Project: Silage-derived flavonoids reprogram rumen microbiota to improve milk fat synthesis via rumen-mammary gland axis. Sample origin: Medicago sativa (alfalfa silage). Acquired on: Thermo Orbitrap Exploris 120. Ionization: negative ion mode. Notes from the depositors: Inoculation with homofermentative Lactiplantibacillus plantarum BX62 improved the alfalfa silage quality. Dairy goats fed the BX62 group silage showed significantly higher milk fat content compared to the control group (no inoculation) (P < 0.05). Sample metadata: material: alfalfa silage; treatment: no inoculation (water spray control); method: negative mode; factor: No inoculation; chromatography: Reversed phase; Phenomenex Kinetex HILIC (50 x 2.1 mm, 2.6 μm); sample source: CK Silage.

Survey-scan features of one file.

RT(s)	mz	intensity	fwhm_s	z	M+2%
190	681.1715	3.2e6	3	2	-
190	541.1572	2.7e6	4	-	-
190	842.1698	1.6e6	4	2	-
190	609.1511	1.1e6	4	-	-
190	801.1464	1.1e6	2	-	-
190	390.1335	9.1e5	3	-	-
190	915.1805	4.4e6	5	2	-
190	339.1220	4.2e6	3	1	-
190	120.0119	1.8e6	3	-	-
190	265.1199	1.6e6	2	-	-
190	95.2430	1.5e6	4	-	-
190	200.1283	1.5e6	3	-	-
190	563.1776	1.2e6	3	-	-
190	211.1330	1.1e6	3	-	-
190	593.1490	7.1e6	6	1	-
190	930.1855	6.9e6	4	2	-
190	391.0653	4.8e6	6	2	-
190	144.0448	3.9e6	2	-	-
190	327.1223	2.9e6	3	-	-
190	703.1333	2.7e6	7	1	-
190	783.1381	2.3e6	4	1	-
190	857.6767	2.1e6	4	-	-
190	843.1991	1.9e6	4	1	-
190	315.1436	1.6e6	7	-	-
190	319.1750	1.3e6	4	-	-
190	295.0810	1.3e6	4	-	-
190	525.1046	1.1e6	3	-	-
190	436.1628	1.0e6	4	-	-
190	347.0757	9.1e5	5	-	-
191	247.1539	4.1e6	4	-	-
191	341.1378	4.0e6	3	-	-
191	988.1910	3.5e6	5	2	-
191	333.1904	2.6e6	9	-	-
191	667.1856	2.6e6	3	1	-
191	635.1597	2.5e6	4	1	-
191	424.2172	2.5e6	5	-	-
191	421.0931	1.5e6	4	-	-
191	808.2112	1.4e6	2	2	-
191	561.2176	1.4e6	8	-	-
191	461.1805	1.4e6	2	-	-
191	435.2946	1.3e6	7	-	-
191	569.2020	1.2e6	4	-	-
191	475.1572	1.2e6	2	-	-
191	279.1225	9.9e5	2	-	-
191	99.0083	9.4e5	24	-	-
191	289.1644	4.3e6	6	-	-
191	793.2063	3.3e6	3	2	-
191	393.0811	3.2e6	3	-	-
191	811.3134	3.0e6	7	1	-
191	263.0548	2.8e6	4	-	-
191	135.0445	2.6e6	3	-	-
191	619.1930	2.3e6	3	1	-
191	299.0544	2.0e6	6	-	-
191	391.1603	2.0e6	8	-	-
191	209.0809	1.8e6	3	-	-
191	643.2382	1.7e6	3	-	-
191	377.1444	1.4e6	4	-	-
191	721.3255	1.4e6	2	2	-
191	506.2128	1.3e6	4	-	-
191	177.0185	1.0e6	2	-	-
191	333.1546	9.9e5	7	-	-
191	317.0653	7.2e6	3	1	-
191	799.1690	7.1e6	3	1	-
191	91.0549	6.5e6	3	-	-
191	630.2439	5.2e6	4	1	-
191	527.2110	3.6e6	3	-	-
191	314.6179	2.5e6	3	-	-
191	240.0867	1.4e6	4	-	-
191	375.1572	1.2e6	3	-	-
192	678.1651	3.8e6	3	1	-
192	319.0447	2.8e6	4	-	-
192	778.2006	2.8e6	4	2	-
192	311.1489	1.6e6	5	-	-
192	621.2102	1.1e6	2	-	-
192	615.1899	2.9e6	7	1	-
192	577.2379	2.3e6	3	1	-
192	387.0731	2.2e6	3	-	-
192	329.0771	2.2e6	3	-	-
192	475.0866	2.1e6	3	-	-
192	269.1382	2.0e6	4	-	-
192	779.2882	1.6e6	9	1	-
192	973.6877	1.4e6	5	-	-
192	223.1078	1.3e6	3	-	-
192	330.1906	1.1e6	2	-	-
193	511.1151	5.7e6	6	2	-
193	575.3054	5.3e6	2	1	-
193	227.1278	5.1e6	3	1	-
193	331.2112	3.8e6	3	-	-
193	553.2064	3.7e6	4	1	-
193	143.0707	2.5e6	3	-	-
193	509.1101	2.0e6	4	2	-
193	567.1861	1.8e6	10	1	-
193	350.1440	1.8e6	3	-	-
193	271.1899	1.4e6	3	-	-
193	706.3210	1.3e6	3	2	-
193	307.0917	1.3e6	8	-	-
193	538.2279	1.2e6	3	-	-
193	284.1489	1.1e6	3	-	-
193	796.1999	9.6e5	5	-	-
193	293.1022	9.4e5	3	-	-
193	307.1666	9.2e5	3	-	-
193	406.0886	3.6e6	5	-	-
193	617.2797	2.5e6	4	2	-
193	551.1901	2.0e6	4	1	-
193	385.0650	1.2e6	3	-	-
193	372.1655	9.9e5	2	-	-
193	697.1739	9.8e5	2	-	-
193	523.1924	9.7e5	3	-	-
193	262.0709	3.2e6	4	-	-
193	358.1490	2.9e6	3	-	-
193	258.1337	2.4e6	3	-	-
193	321.1178	1.9e6	5	-	-
193	522.1838	1.7e6	5	-	-
193	275.1489	1.1e6	4	-	-
193	391.1956	9.4e5	7	-	-
193	271.0602	9.4e5	2	-	-
194	297.0636	5.8e6	6	-	-
194	496.1099	5.8e6	5	2	-
194	197.1174	4.8e6	3	-	-
194	813.1874	3.7e6	3	1	-
194	613.2277	3.5e6	3	-	-
194	900.1752	3.1e6	4	2	-
194	303.0891	2.2e6	4	-	-
194	787.2059	1.6e6	5	-	-
194	342.1539	1.5e6	4	-	-
194	331.0446	1.5e6	4	-	-
194	343.0807	1.3e6	3	-	-
194	328.1750	1.3e6	4	-	-
194	253.1433	1.3e6	6	-	-
194	289.1280	1.2e6	7	-	-
194	733.2844	1.2e6	2	-	-
194	333.1181	1.2e6	7	-	-
194	611.2107	1.2e6	2	-	-
194	827.6660	1.1e6	7	-	-
194	677.2427	1.0e6	10	-	-
194	393.0987	9.9e5	4	-	-
194	291.1801	9.6e5	5	-	-
194	363.2377	4.5e6	6	1	-
194	360.2095	2.7e6	16	-	-
194	307.1304	1.7e6	4	-	-
194	406.5903	1.6e6	5	-	-
194	347.1698	1.5e6	5	-	-
194	447.1638	1.4e6	2	-	-
194	497.1112	1.4e6	4	-	-
194	510.0988	1.2e6	14	-	-
194	639.1615	1.0e6	8	-	-
194	419.1905	1.0e6	4	-	-
194	621.1438	5.4e6	3	1	-
194	392.1733	3.7e6	3	-	-
194	343.1533	3.1e6	3	1	-
194	132.0782	2.0e6	3	-	-
194	307.0810	1.8e6	2	-	-
194	307.1178	1.7e6	4	-	-
194	544.2497	1.6e6	3	2	-
194	679.2592	1.3e6	3	-	-
194	91.9084	1.2e6	4	-	-
194	356.1698	1.2e6	2	-	-
194	766.1890	1.1e6	5	-	-
194	274.1729	1.1e6	5	-	-
194	174.0552	9.5e5	2	-	-
195	341.1012	4.2e6	3	1	-
195	225.1122	4.1e6	3	-	-
195	399.1310	2.6e6	4	-	-
195	787.2782	1.9e6	3	-	-
195	77.0392	1.8e6	3	-	-
195	294.1333	1.7e6	3	-	-
195	839.3085	1.7e6	5	-	-
195	736.1798	1.6e6	3	-	-
195	549.1959	1.6e6	3	-	-
195	493.1488	1.5e6	2	-	-
195	672.1493	1.4e6	2	2	-
195	265.0469	1.3e6	2	-	-
195	316.1384	1.3e6	3	-	-
195	207.0653	1.3e6	3	-	-
195	279.0990	1.2e6	3	-	-
195	705.2511	1.0e6	3	-	-
195	71.2460	1.0e6	3	-	-
195	315.1072	9.6e5	2	-	-
195	619.1643	9.1e5	3	-	-
195	275.1851	6.3e6	7	1	-
195	269.0442	5.1e6	7	1	-
195	597.1957	3.5e6	4	1	-
195	648.1545	2.7e6	3	-	-
195	769.1587	2.0e6	4	1	-
195	431.1695	1.9e6	3	-	-
195	812.1597	1.8e6	4	2	-
195	273.0757	1.6e6	3	-	-
195	330.1543	1.6e6	3	-	-
195	409.2348	1.5e6	5	-	-
195	302.1591	1.1e6	3	-	-
195	407.0901	1.1e6	2	-	-
195	309.1000	1.0e6	3	-	-
195	349.1860	9.4e5	3	-	-
195	371.1118	7.3e6	4	1	-
195	273.1695	6.7e6	10	-	-
195	384.0756	5.4e6	4	2	-
195	193.0497	4.7e6	3	-	-
195	489.1382	3.4e6	4	1	-
195	299.1487	3.2e6	5	-	-
195	885.1695	1.7e6	5	2	-
195	346.1676	1.6e6	5	-	-
195	341.1589	1.5e6	6	-	-
195	393.1762	1.3e6	8	-	-
195	306.1178	1.2e6	3	-	-
195	422.2013	1.2e6	12	-	-
195	445.0757	1.2e6	3	-	-
195	367.2106	1.2e6	3	-	-
195	347.0869	9.4e5	3	-	-
195	301.0705	9.3e5	3	-	-
195	395.1690	9.1e5	6	-	-
196	317.1593	3.2e6	6	-	-
196	265.1433	2.4e6	6	-	-
196	414.2113	2.3e6	4	-	-
196	167.0342	2.2e6	3	-	-
196	445.1697	1.7e6	5	-	-
196	455.0606	1.6e6	3	-	-
196	157.0862	1.6e6	5	-	-
196	264.1229	1.3e6	3	-	-
196	471.1008	1.2e6	3	-	-
196	393.1537	1.0e6	3	-	-
196	494.1048	6.7e6	6	2	-
196	801.2211	2.1e6	4	1	-
196	215.1278	1.8e6	5	-	-
196	489.1013	1.4e6	3	-	-
196	527.1025	1.0e6	5	-	-
196	519.1964	1.0e6	3	-	-
196	817.2153	1.0e6	4	-	-
196	314.1593	9.3e5	2	-	-
196	370.0605	9.2e5	4	-	-
197	211.0238	6.5e6	3	-	-
197	391.0830	6.1e6	4	2	-
197	258.0914	5.4e6	4	2	-
197	257.1383	4.0e6	4	-	-
197	263.1277	2.3e6	3	-	-
197	517.2257	1.9e6	5	-	-
197	355.1170	1.7e6	5	-	-
197	473.1071	1.3e6	4	-	-
197	670.3110	1.3e6	2	2	-
197	235.0601	1.3e6	3	-	-
197	617.1771	1.2e6	6	-	-
197	803.2341	1.2e6	9	-	-
197	567.1765	1.2e6	3	-	-
197	404.1924	1.1e6	3	-	-
197	777.2738	9.9e5	5	-	-
197	151.0029	6.4e6	3	-	-
197	308.1489	6.0e6	3	1	-
197	145.0863	3.9e6	4	-	-
197	169.0134	3.8e6	3	-	-
197	357.1326	3.3e6	3	-	-
197	151.0393	3.3e6	3	-	-
197	325.1067	2.3e6	3	-	-
197	875.3659	2.3e6	6	1	-
197	783.1755	2.0e6	4	1	-
197	265.0992	2.0e6	3	-	-
197	721.3266	1.7e6	3	2	-
197	449.1646	1.7e6	3	-	-
197	443.1905	1.4e6	4	-	-
197	171.1019	7.1e6	3	1	-
197	337.1068	5.3e6	3	1	-
197	409.1487	5.0e6	4	-	-
197	306.6205	4.9e6	4	2	-
197	380.1909	2.0e6	9	-	-
197	537.2097	1.7e6	3	-	-
197	797.6558	1.4e6	4	-	-
197	181.0497	1.3e6	4	-	-
197	561.1599	1.3e6	3	-	-
197	345.0601	1.1e6	4	-	-
198	607.1643	4.4e6	3	1	-
198	495.7025	2.0e6	3	2	-
198	213.1123	1.9e6	4	-	-
198	549.1227	1.7e6	3	-	-
198	531.2422	1.4e6	3	-	-
198	463.1807	1.4e6	4	-	-
198	534.2478	1.3e6	2	-	-
198	873.3507	1.1e6	3	-	-
198	456.2955	1.1e6	4	-	-
198	385.1846	9.3e5	1	-	-
198	445.1485	9.1e5	2	-	-
198	313.0704	5.4e6	3	1	-
198	943.1745	5.1e6	5	1	14
198	338.1959	2.5e6	3	-	-
198	407.0971	2.0e6	3	-	-
198	237.0757	1.1e6	6	-	-
198	593.1125	9.2e5	2	-	-
198	348.2024	4.1e6	3	1	-
198	278.1385	2.8e6	3	-	-
198	267.1356	2.7e6	3	-	-
198	247.1539	2.6e6	3	-	-
198	463.3261	9.7e5	1	-	-
198	410.1524	9.2e5	4	-	-
199	125.0966	2.7e6	3	-	-
199	268.0577	2.2e6	3	2	-
199	138.0190	1.7e6	3	-	-
199	212.1282	1.4e6	3	-	-
199	333.1072	1.2e6	3	-	-
199	390.1577	9.3e5	4	-	-
199	990.3962	5.1e6	3	1	28
199	662.2528	3.6e6	5	-	-
199	399.0918	2.9e6	3	-	-
199	486.2269	2.7e6	4	2	-
199	662.8147	1.5e6	3	-	-
199	494.6944	1.4e6	3	2	-
199	647.1593	1.4e6	3	-	-
199	959.2066	1.3e6	6	1	-
199	550.2508	1.3e6	3	-	-
199	346.0742	1.1e6	2	-	-
199	406.0888	1.1e6	3	-	-
199	179.0705	1.1e6	4	-	-
199	640.3008	1.0e6	4	2	-
199	303.1347	1.0e6	3	-	-
199	225.0429	4.0e6	10	-	-
199	255.1128	3.2e6	3	-	-
199	183.1018	2.9e6	8	-	-
199	376.0781	2.0e6	3	2	-
199	491.1754	2.0e6	3	-	-
199	251.0913	1.8e6	4	-	-
199	367.1018	1.7e6	4	-	-
199	567.2098	1.7e6	3	-	-
199	306.1181	1.3e6	3	-	-
199	297.1118	1.2e6	2	-	-
199	635.1958	1.2e6	3	-	-
199	313.1643	1.2e6	24	-	-
199	807.2837	1.0e6	5	-	-
199	354.1920	1.0e6	3	-	-
199	360.2373	9.7e5	3	-	-
200	209.0809	3.7e6	3	-	-
200	433.1852	3.0e6	3	-	-
200	229.1072	2.7e6	4	-	-
200	505.1902	1.4e6	3	-	-
200	587.3414	1.3e6	3	-	-
200	265.1056	9.7e5	2	-	-
200	327.1438	9.4e5	4	-	-
200	625.2949	4.5e6	3	2	-
200	75.0084	2.0e6	273	-	-
200	113.0603	2.0e6	3	-	-
200	662.3128	1.7e6	4	-	-
201	405.1538	3.0e6	3	1	-
201	577.1544	1.5e6	3	-	-
201	207.0654	1.4e6	4	-	-
201	501.2315	1.2e6	3	-	-
201	225.1485	1.0e6	3	-	-
201	574.2594	9.6e5	2	-	-
201	567.2710	6.2e6	3	2	-
201	465.1959	5.3e6	3	1	-
201	283.1175	1.4e6	5	-	-
201	387.1429	1.3e6	2	-	-
201	628.2638	1.3e6	3	-	-
201	209.1173	1.0e6	11	-	-
201	623.2698	9.6e5	5	-	-
201	406.2066	6.7e6	6	1	-
201	377.0861	5.5e6	3	1	-
201	566.2636	4.6e6	3	2	-
201	287.1851	4.1e6	7	-	-
201	200.1283	4.0e6	3	-	-
201	338.0707	2.8e6	3	2	-
201	677.1485	2.7e6	3	1	-
201	507.1277	2.6e6	3	1	-
201	425.1106	2.4e6	7	-	-
201	687.4300	2.2e6	4	1	-
201	181.0134	1.9e6	4	-	-
201	579.1848	1.8e6	3	-	-
201	687.2472	1.7e6	3	1	-
201	637.1752	1.4e6	3	-	-
201	420.1678	1.2e6	6	-	-
201	525.1123	1.1e6	6	-	-
201	147.0444	1.1e6	3	-	-
201	220.0967	1.1e6	2	-	-
201	317.1128	1.0e6	6	-	-
201	393.1537	1.0e6	4	-	-
201	309.1329	9.7e5	3	-	-
201	535.1797	9.4e5	2	-	-
202	493.2347	2.5e6	3	-	-
202	494.2420	2.2e6	3	2	-
202	597.2816	1.6e6	10	2	-
202	325.1283	1.5e6	4	-	-
202	639.3277	1.5e6	2	-	-
202	448.2108	1.4e6	3	-	-
202	355.1173	1.4e6	4	-	-
202	403.1742	1.2e6	2	-	-
202	391.5670	9.7e5	4	-	-
202	428.0837	6.2e6	4	2	-
202	767.1436	4.8e6	5	1	-
202	634.2306	2.9e6	3	1	42
202	445.1854	2.5e6	3	-	-
202	638.3204	1.6e6	1	2	-
202	375.1653	1.4e6	4	-	-
202	333.1908	1.3e6	4	-	-
202	219.1380	1.3e6	3	-	-
202	783.1384	1.2e6	5	-	-
202	575.2671	1.1e6	2	2	-
202	399.2005	9.6e5	4	-	-
203	533.1645	6.4e6	3	1	-
203	533.0916	3.2e6	3	1	-
203	857.1752	3.1e6	5	1	-
203	675.2828	3.0e6	4	2	-
203	256.1179	2.3e6	4	-	-
203	935.3347	1.9e6	3	2	-
203	387.2005	1.3e6	3	-	-
203	153.0913	1.0e6	2	-	-
203	728.3306	9.2e5	2	-	-
